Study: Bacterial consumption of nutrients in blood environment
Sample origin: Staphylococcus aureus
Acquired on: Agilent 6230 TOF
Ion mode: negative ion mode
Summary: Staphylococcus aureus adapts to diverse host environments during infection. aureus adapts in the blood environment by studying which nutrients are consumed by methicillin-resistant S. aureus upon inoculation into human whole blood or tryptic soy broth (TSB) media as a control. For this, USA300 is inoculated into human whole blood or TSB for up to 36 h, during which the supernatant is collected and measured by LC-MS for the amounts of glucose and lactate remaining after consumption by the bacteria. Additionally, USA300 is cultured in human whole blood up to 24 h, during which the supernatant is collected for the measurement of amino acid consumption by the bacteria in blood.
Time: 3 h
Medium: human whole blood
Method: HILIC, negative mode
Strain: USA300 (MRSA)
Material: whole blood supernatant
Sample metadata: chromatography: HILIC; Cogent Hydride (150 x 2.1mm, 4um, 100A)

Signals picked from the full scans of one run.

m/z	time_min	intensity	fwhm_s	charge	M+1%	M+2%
1017.816	6.45	7.7e3	38	-	-	-
306.918	6.45	7.1e3	50	-	-	-
915.835	6.45	6.5e3	81	-	-	-
105.959	6.45	6.2e3	59	-	-	-
589.900	6.47	1.9e4	89	-	-	-
719.859	6.47	8.1e3	87	1	45	-
522.914	6.47	7.2e3	96	-	-	-
847.848	6.47	6.9e3	80	-	-	-
1065.916	6.48	2.2e4	79	1	39	-
861.850	6.48	1.0e4	27	-	-	-
691.381	6.48	9.3e3	28	-	-	-
889.831	6.48	7.1e3	88	1	56	-
622.890	6.50	2.8e4	83	-	-	-
940.630	6.50	1.1e4	66	-	-	-
957.818	6.50	7.7e3	86	-	-	-
923.822	6.50	7.5e3	86	1	56	-
1093.794	6.50	7.4e3	43	-	-	-
991.808	6.50	6.9e3	44	-	-	-
1153.793	6.50	6.9e3	83	-	-	-
617.880	6.52	6.5e3	80	-	-	-
1025.807	6.55	8.3e3	88	-	-	-
949.828	6.55	7.1e3	81	-	-	-
1022.787	6.55	6.5e3	11	-	-	-
578.868	6.57	1.2e4	116	-	-	-
821.842	6.57	7.8e3	49	-	-	-
1195.774	6.57	7.4e3	46	-	-	-
939.627	6.58	1.4e4	101	-	-	-
1106.792	6.58	1.2e4	42	-	-	-
753.856	6.60	8.1e3	78	-	-	-
902.831	6.62	1.5e4	92	-	-	-
1127.785	6.62	7.3e3	85	-	-	-
1175.793	6.62	7.0e3	109	-	-	-
1072.794	6.63	1.1e4	29	-	-	-
651.871	6.63	7.3e3	90	-	-	-
1038.803	6.65	1.3e4	38	-	-	-
685.868	6.65	7.2e3	82	-	-	-
170.942	6.65	6.2e3	45	-	-	-
766.856	6.68	2.0e4	68	-	-	-
1174.781	6.68	1.0e4	89	-	-	-
1140.784	6.68	9.5e3	27	-	-	-
834.844	6.70	1.6e4	97	1	28	-
104.953	6.70	6.1e3	41	-	-	-
698.869	6.72	2.2e4	54	-	-	-
630.881	6.72	1.8e4	53	-	-	-
732.856	6.72	1.5e4	34	-	-	-
800.843	6.72	1.4e4	28	-	-	-
868.832	6.72	1.3e4	28	-	-	-
753.863	6.72	6.2e3	13	-	-	-
970.817	6.73	1.5e4	48	1	29	-
1004.806	6.73	1.2e4	23	1	36	-
1182.765	6.73	8.8e3	33	1	45	-
111.854	6.75	7.9e3	10	-	-	-
936.819	6.78	1.2e4	28	1	29	-
1122.767	6.78	7.7e3	53	-	-	-
877.835	6.78	7.6e3	22	-	-	-
1114.775	6.78	7.3e3	44	-	-	-
664.869	6.80	1.6e4	36	-	-	-
1046.790	6.82	7.9e3	36	1	63	-
596.881	6.82	7.1e3	37	-	-	-
1190.755	6.82	6.6e3	49	-	-	-
986.790	6.83	8.9e3	70	-	-	-
1156.755	6.83	6.5e3	52	-	-	-
944.807	6.85	2.0e4	46	-	-	-
1012.795	6.85	1.5e4	44	1	36	19
1080.783	6.85	1.3e4	40	-	-	-
1148.771	6.85	1.2e4	42	1	45	-
910.815	6.85	1.0e4	29	1	36	-
1088.767	6.85	7.2e3	45	-	-	-
1123.780	6.85	6.1e3	35	-	-	-
850.817	6.87	1.1e4	76	-	-	-
978.800	6.87	8.3e3	38	-	-	-
1054.778	6.87	8.0e3	59	-	-	-
1020.781	6.87	7.6e3	46	-	-	-
808.832	6.88	3.7e4	47	1	21	-
842.823	6.88	1.0e4	45	1	42	-
876.820	6.90	2.7e4	47	-	-	-
774.837	6.90	1.1e4	41	1	42	-
741.856	6.90	1.0e4	52	-	-	-
673.867	6.90	9.4e3	27	-	-	-
1038.004	6.92	7.9e3	65	-	-	-
1022.323	6.92	7.7e3	13	-	-	-
198.016	6.93	7.2e3	13	-	-	-
714.842	6.95	1.5e4	166	1	33	24
605.877	6.95	8.7e3	99	-	-	-
740.490	6.95	8.5e3	17	1	51	-
713.472	6.97	3.0e4	16	1	52	47
782.829	6.97	1.3e4	134	-	-	-
182.986	6.97	7.9e3	11	-	-	-
952.791	7.00	7.0e3	63	-	-	-
1022.800	7.03	6.9e3	11	-	-	-
690.871	7.05	6.5e3	7	-	-	-
182.040	7.07	7.6e3	13	-	-	-
198.014	7.07	6.8e3	21	-	-	-
199.031	7.07	6.6e3	20	-	-	-
301.064	7.08	9.6e3	50	-	-	-
538.884	7.08	7.6e3	41	-	-	-
250.025	7.08	7.4e3	8	-	-	-
606.872	7.08	7.0e3	96	-	-	-
961.809	7.13	6.3e3	17	-	-	-
689.846	7.15	6.8e3	13	-	-	-
